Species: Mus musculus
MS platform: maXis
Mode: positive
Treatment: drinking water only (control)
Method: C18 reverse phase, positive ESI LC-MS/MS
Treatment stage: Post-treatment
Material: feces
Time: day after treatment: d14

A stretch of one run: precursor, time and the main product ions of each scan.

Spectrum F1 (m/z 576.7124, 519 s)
Tall: 576.710 | Medium: 117.094; 133.087; 389.246 | Short: 175.047; 235.953; 301.215; 302.221; 342.712; 349.180; 409.772; 425.252; 430.874; 439.279; 439.771; 447.282; 481.274; 505.332; 534.846; 548.804; 563.388; 567.856; 571.025; 573.406; 574.358; 574.413; 575.020

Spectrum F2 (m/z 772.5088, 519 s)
Tall: 772.508 | Short: 79.066; 83.086; 99.081; 101.106; 103.038; 108.092; 117.091; 144.076; 147.063; 157.126; 166.097; 166.137; 173.120; 175.133; 186.125; 209.097; 226.950; 361.188; 362.192; 389.248; 419.229; 440.768; 450.280; 477.266; 505.349; 535.310; 593.355; 682.164; 715.704; 723.450; 743.506; 744.011; 744.512; 747.814; 767.503

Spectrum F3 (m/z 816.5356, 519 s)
Tall: 816.534 | Short: 87.041; 99.082; 103.034; 108.087; 108.102; 115.074; 117.091; 157.104; 175.133; 186.134; 187.097; 291.117; 331.208; 389.253; 405.249; 447.302; 503.311; 509.317; 595.370; 607.390; 621.430; 641.949; 653.322; 711.458; 720.482; 726.476; 739.436; 747.817; 769.497; 772.343; 783.518; 783.999; 787.541; 809.141; 813.508

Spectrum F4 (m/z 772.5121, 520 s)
Tall: 772.511 | Short: 103.038; 108.086; 117.093; 147.065; 157.121; 172.106; 173.118; 175.135; 209.098; 226.949; 233.176; 244.174; 361.185; 389.254; 403.247; 419.229; 420.229; 429.280; 505.332; 564.383; 593.351; 594.347; 637.400; 652.402; 736.501; 743.509; 744.015; 744.507; 747.819; 770.477

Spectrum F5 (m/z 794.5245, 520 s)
Tall: 794.524 | Short: 90.977; 101.099; 108.083; 115.073; 117.091; 165.081; 186.123; 215.149; 233.177; 239.153; 295.117; 331.206; 331.725; 348.173; 373.241; 409.125; 447.295; 463.249; 487.319; 521.302; 561.368; 563.375; 637.388; 695.420; 696.426; 725.484; 747.472; 753.475; 765.521; 766.036; 766.516; 766.524; 767.050; 783.513; 792.175

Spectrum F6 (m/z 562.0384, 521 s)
Tall: 562.035 | Medium: 331.207; 389.259; 465.272 | Short: 89.057; 107.085; 115.076; 172.114; 184.890; 222.909; 223.127; 313.201; 329.231; 350.872; 359.176; 372.242; 387.238; 396.252; 400.860; 421.243; 447.298; 448.829; 454.299; 482.288; 487.332; 498.301; 530.348; 545.374; 559.969; 560.406

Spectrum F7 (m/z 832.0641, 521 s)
Tall: 832.060 | Short: 102.070; 108.085; 115.074; 117.091; 131.068; 133.089; 137.109; 144.077; 157.103; 173.101; 175.097; 175.131; 186.123; 212.982; 215.151; 244.164; 409.761; 467.790; 491.301; 496.333; 520.814; 538.321; 757.713; 762.114; 762.491; 769.490; 778.856; 786.486; 794.532; 795.039; 828.539; 829.521; 830.232; 830.421; 830.533

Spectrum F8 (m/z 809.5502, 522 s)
Tall: 809.550 | Short: 89.065; 96.082; 97.068; 108.090; 117.092; 131.072; 133.084; 148.928; 157.127; 161.120; 215.144; 233.181; 244.171; 375.243; 434.275; 435.256; 447.296; 448.298; 505.344; 563.380; 609.389; 610.387; 718.817; 725.455; 737.499; 747.990; 800.781; 801.034; 806.016; 806.516; 807.538

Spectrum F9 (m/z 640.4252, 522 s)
Tall: 640.423 | Short: 100.084; 103.073; 117.091; 133.084; 151.083; 183.103; 204.143; 300.885; 327.228; 389.260; 424.271; 429.289; 505.345; 549.361; 556.349; 569.869; 580.051; 581.381; 583.350; 585.724; 597.354; 609.385; 621.415; 624.608; 633.884; 637.400; 637.467

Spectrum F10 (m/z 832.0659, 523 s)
Tall: 832.067 | Medium: 830.527 | Short: 83.087; 103.073; 108.090; 117.091; 131.074; 186.122; 191.130; 210.045; 233.180; 259.169; 309.779; 343.182; 369.323; 375.207; 402.690; 409.272; 409.774; 435.294; 447.292; 496.349; 507.339; 524.839; 552.852; 554.366; 563.385; 612.426; 623.436; 632.443; 668.075; 761.496; 762.015; 766.051; 799.409; 828.545

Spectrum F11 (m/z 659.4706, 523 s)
Tall: 117.092; 233.178; 313.203; 331.213; 371.243; 389.256; 390.256; 447.298; 505.346; 563.381; 621.428 | Medium: 97.064; 99.083; 115.078; 118.095; 157.105; 161.121; 175.135; 188.111; 197.118; 274.169; 314.201; 429.289; 445.279; 448.303; 482.315; 487.332; 561.370; 564.389; 600.073; 600.417; 620.409; 622.427; 640.106; 656.096; 657.461

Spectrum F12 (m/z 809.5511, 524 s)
Tall: 809.551 | Short: 87.046; 117.093; 131.070; 133.110; 137.112; 157.107; 158.104; 166.102; 175.135; 193.120; 195.125; 238.146; 244.041; 279.181; 302.215; 305.324; 319.177; 331.215; 414.023; 441.773; 461.271; 492.300; 493.301; 505.346; 563.333; 564.395; 621.420; 667.441; 679.218; 725.477; 739.484; 759.857; 791.140; 806.527; 807.547

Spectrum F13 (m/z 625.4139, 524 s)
Tall: 622.037; 625.413 | Medium: 389.255; 540.011; 623.039; 623.390 | Short: 108.088; 115.077; 117.091; 137.113; 157.122; 177.115; 185.954; 187.136; 289.955; 313.200; 338.246; 415.972; 455.993; 462.789; 476.001; 478.001; 487.337; 521.356; 549.368; 553.324; 558.019; 565.378; 570.734; 571.727; 585.369; 607.415; 619.616; 623.753

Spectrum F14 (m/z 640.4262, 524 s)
Tall: 640.424 | Short: 89.063; 117.090; 177.112; 188.103; 255.156; 308.179; 340.191; 371.241; 397.225; 426.258; 462.279; 484.294; 512.308; 513.311; 537.323; 542.341; 561.380; 563.384; 571.364; 583.370; 596.401; 597.352; 600.384; 601.076; 609.326; 615.742; 637.411; 638.414; 638.722

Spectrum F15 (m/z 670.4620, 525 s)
Tall: 670.464 | Short: 87.045; 117.095; 133.087; 139.077; 177.113; 313.206; 331.207; 389.253; 395.735; 421.238; 447.298; 505.342; 561.368; 563.385; 564.378; 610.406; 614.767; 621.431; 625.410; 651.868; 667.418; 668.419; 668.765

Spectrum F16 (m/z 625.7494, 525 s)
Tall: 625.748 | Medium: 623.042 | Short: 89.065; 133.090; 175.133; 177.114; 195.094; 313.207; 331.214; 389.256; 405.251; 409.269; 425.266; 433.249; 437.236; 447.299; 479.008; 481.273; 505.342; 539.310; 541.022; 563.399; 570.731; 611.364; 620.194; 621.431; 622.033; 622.608; 622.724; 623.384; 623.726; 624.042

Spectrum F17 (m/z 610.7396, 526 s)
Tall: 610.737 | Medium: 447.290; 563.379; 608.052 | Short: 83.087; 112.080; 115.079; 133.085; 144.076; 166.917; 184.912; 218.939; 222.146; 397.263; 419.263; 437.240; 440.762; 447.261; 476.281; 479.292; 505.294; 505.339; 521.340; 580.454; 586.040; 608.381; 609.002; 609.046

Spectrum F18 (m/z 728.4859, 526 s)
Tall: 728.488 | Short: 81.073; 137.113; 157.124; 175.135; 205.147; 215.153; 233.170; 252.129; 254.150; 331.170; 389.210; 447.301; 448.272; 449.267; 455.270; 470.328; 487.288; 505.294; 505.342; 535.357; 563.338; 563.378; 603.405; 611.074; 623.426; 673.453; 679.453; 699.486; 699.986; 700.487; 701.160; 703.482; 703.798; 704.136; 704.177

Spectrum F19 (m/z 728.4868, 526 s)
Tall: 728.486 | Short: 115.076; 117.094; 157.104; 175.134; 255.158; 277.179; 313.199; 316.169; 331.183; 389.221; 389.257; 419.259; 447.255; 447.295; 477.300; 505.300; 563.337; 563.375; 621.412; 623.387; 680.431; 689.947; 699.483; 699.575; 699.985; 700.058; 700.494; 700.993; 703.456; 703.796; 704.122; 704.489

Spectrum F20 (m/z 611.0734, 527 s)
Tall: 611.072 | Short: 146.030; 175.133; 331.215; 363.204; 368.711; 389.252; 465.275; 496.280; 506.335; 509.288; 530.844; 557.347; 563.390; 585.380; 608.048; 608.387; 608.728; 609.461

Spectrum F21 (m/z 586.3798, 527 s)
Tall: 586.378 | Medium: 117.094; 175.132; 313.195; 351.228; 429.288; 497.819; 505.339 | Short: 89.061; 157.123; 166.132; 177.111; 299.141; 316.194; 349.196; 371.246; 375.718; 377.177; 389.265; 416.761; 417.264; 419.263; 435.221; 447.297; 449.298; 477.298; 490.796; 554.861; 563.388; 584.363

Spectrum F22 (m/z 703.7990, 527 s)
Tall: 703.795 | Short: 89.061; 108.089; 117.092; 158.966; 175.131; 177.110; 184.075; 194.123; 226.958; 229.079; 233.171; 373.231; 375.229; 419.261; 433.254; 434.241; 462.800; 470.784; 566.365; 577.382; 579.060; 632.388; 644.103; 670.460; 670.969; 671.456; 689.284; 700.461; 701.955; 702.130

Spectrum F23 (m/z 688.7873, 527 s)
Tall: 688.786 | Short: 115.076; 117.092; 133.088; 144.077; 333.195; 349.184; 354.068; 397.223; 419.254; 435.260; 454.269; 507.323; 565.356; 579.372; 620.401; 629.763; 634.101; 639.392; 685.074; 686.102; 686.432

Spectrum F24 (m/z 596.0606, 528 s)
Tall: 596.059 | Short: 116.028; 117.091; 133.086; 142.945; 175.138; 300.886; 331.205; 349.184; 387.226; 389.255; 390.252; 393.212; 418.259; 447.296; 451.270; 454.281; 476.799; 491.296; 505.335; 509.301; 543.995; 563.377; 563.864; 567.334; 570.859; 581.365; 592.385; 593.371

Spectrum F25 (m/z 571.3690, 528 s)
Tall: 571.366 | Medium: 184.891; 313.194; 333.162; 381.233; 389.250; 410.231; 447.293; 497.210; 563.371 | Short: 89.059; 103.037; 117.095; 151.099; 155.061; 208.922; 217.108; 267.059; 275.143; 331.185; 375.246; 382.238; 391.190; 483.187; 496.310; 544.997; 553.860

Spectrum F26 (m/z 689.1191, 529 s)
Tall: 689.118 | Short: 107.100; 117.090; 133.086; 144.080; 150.101; 197.119; 371.241; 389.255; 405.253; 407.229; 422.237; 433.257; 446.277; 447.290; 462.281; 465.263; 477.308; 505.190; 571.876; 596.062; 624.407; 629.744; 630.091; 634.096; 639.378; 641.082; 676.161; 679.422; 683.459; 686.440; 687.420

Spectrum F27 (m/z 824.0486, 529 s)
Tall: 824.045 | Short: 101.100; 103.041; 115.076; 117.090; 137.107; 175.133; 197.116; 233.172; 287.088; 291.214; 347.170; 348.170; 386.170; 405.214; 447.294; 463.251; 506.348; 536.356; 563.370; 564.347; 593.345; 637.380; 695.427; 753.470; 782.176; 787.046; 794.536; 795.036; 795.547; 804.004; 805.183; 812.545; 816.868; 821.203

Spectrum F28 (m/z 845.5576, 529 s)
Tall: 845.556 | Short: 115.075; 117.091; 158.073; 158.096; 177.116; 186.127; 193.113; 204.145; 244.172; 252.030; 255.158; 331.206; 360.760; 361.712; 371.237; 373.232; 373.751; 389.252; 391.200; 398.876; 460.317; 496.330; 565.365; 716.806; 755.640; 774.224; 787.528; 813.050; 816.561; 842.249; 842.914; 843.057; 843.311; 843.503; 843.694

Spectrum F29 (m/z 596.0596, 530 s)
Tall: 596.059 | Short: 117.091; 133.083; 175.134; 177.116; 313.200; 315.186; 331.207; 349.182; 371.241; 373.233; 387.758; 389.253; 407.220; 439.278; 447.289; 505.337; 541.326; 581.351; 594.051

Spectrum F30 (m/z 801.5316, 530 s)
Tall: 801.530 | Short: 87.046; 99.085; 115.078; 117.092; 157.103; 175.135; 186.133; 201.114; 233.176; 249.907; 303.147; 313.198; 361.186; 361.221; 389.251; 419.233; 447.298; 505.333; 533.297; 535.309; 536.303; 539.409; 563.375; 621.420; 680.472; 709.449; 710.437; 737.508; 765.522; 767.480; 772.526; 773.033; 781.494; 782.534; 799.487

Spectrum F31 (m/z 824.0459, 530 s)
Tall: 824.045 | Short: 99.081; 117.092; 157.103; 159.135; 175.132; 177.120; 233.175; 347.182; 389.255; 405.207; 405.257; 426.327; 433.205; 463.252; 477.303; 505.346; 564.379; 621.420; 637.407; 688.493; 692.265; 697.647; 722.806; 766.844; 767.159; 781.848; 782.509; 786.545; 787.528; 790.503; 795.048; 796.550; 798.584; 811.497; 822.516

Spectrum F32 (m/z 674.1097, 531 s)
Tall: 674.109 | Medium: 670.462; 670.956; 671.459; 671.964 | Short: 89.060; 133.087; 144.079; 146.095; 175.131; 345.205; 346.195; 382.229; 389.236; 447.294; 454.276; 463.286; 491.300; 495.276; 505.338; 549.368; 565.348; 614.749; 615.095; 615.407; 627.382; 640.927; 641.444; 641.932; 651.420; 666.123; 669.295; 671.733; 672.093; 672.502

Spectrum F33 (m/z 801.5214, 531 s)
Tall: 801.521 | Short: 87.045; 99.084; 103.038; 108.085; 117.089; 147.062; 155.054; 158.091; 175.132; 191.770; 215.140; 233.176; 361.176; 389.246; 419.220; 437.180; 443.174; 445.272; 461.117; 477.268; 505.317; 535.302; 594.350; 609.314; 622.408; 651.389; 710.440; 752.470; 763.497; 766.526; 767.468; 773.017; 799.354

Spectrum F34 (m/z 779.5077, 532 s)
Tall: 779.507 | Short: 87.044; 99.079; 108.085; 117.093; 157.119; 166.122; 175.130; 176.138; 244.176; 313.200; 314.702; 365.268; 375.197; 389.246; 433.235; 434.234; 491.275; 505.321; 549.317; 563.361; 566.310; 601.381; 607.357; 639.394; 665.389; 689.439; 743.509; 750.502; 751.007; 751.508; 757.473; 777.492

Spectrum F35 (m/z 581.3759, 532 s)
Tall: 581.375 | Medium: 389.252; 579.347 | Short: 89.060; 101.095; 115.074; 118.091; 168.057; 177.114; 219.124; 301.141; 305.153; 313.188; 331.205; 363.194; 382.829; 390.253; 425.261; 426.259; 435.171; 447.286; 454.291; 474.297; 523.306; 539.316; 551.339; 579.021

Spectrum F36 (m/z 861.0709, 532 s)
Tall: 861.072 | Medium: 859.547 | Short: 117.090; 133.085; 137.105; 157.114; 175.133; 195.146; 233.173; 267.181; 273.181; 291.213; 305.155; 341.219; 351.735; 389.240; 421.233; 477.299; 491.276; 493.195; 518.346; 564.372; 584.261; 595.359; 615.390; 651.379; 662.164; 735.497; 790.490; 795.539; 815.465; 820.280; 827.512; 857.544; 859.373

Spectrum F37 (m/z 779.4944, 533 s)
Tall: 779.493 | Short: 99.078; 115.073; 117.090; 134.088; 157.118; 161.076; 175.130; 233.179; 273.156; 375.195; 376.193; 389.244; 447.280; 491.265; 505.316; 506.318; 549.314; 665.382; 666.406; 710.119; 722.110; 723.457; 737.779; 750.501; 750.994; 751.479; 772.098

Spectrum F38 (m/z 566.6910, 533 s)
Tall: 566.690 | Short: 81.074; 117.089; 127.096; 158.959; 161.094; 166.088; 175.123; 223.901; 226.949; 311.285; 319.160; 342.204; 371.225; 377.202; 421.227; 431.162; 432.261; 439.237; 447.278; 448.277; 462.264; 495.293; 551.329; 561.351; 563.363

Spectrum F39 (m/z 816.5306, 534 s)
Tall: 816.529 | Short: 101.099; 117.067; 117.088; 118.094; 175.127; 233.172; 245.158; 313.179; 364.026; 389.244; 403.212; 447.279; 448.279; 505.331; 507.303; 533.072; 564.373; 565.344; 577.333; 579.334; 619.389; 621.369; 660.440; 723.446; 739.448; 743.061; 757.146; 779.503; 797.500; 797.998; 812.997; 813.502

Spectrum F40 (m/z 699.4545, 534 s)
Tall: 699.455 | Short: 99.075; 108.082; 115.072; 117.087; 133.080; 157.117; 175.127; 186.115; 233.166; 331.199; 389.238; 421.231; 447.279; 448.280; 505.320; 563.354; 564.353; 621.399; 622.407; 644.735; 674.086; 674.421; 674.753; 675.095; 679.430
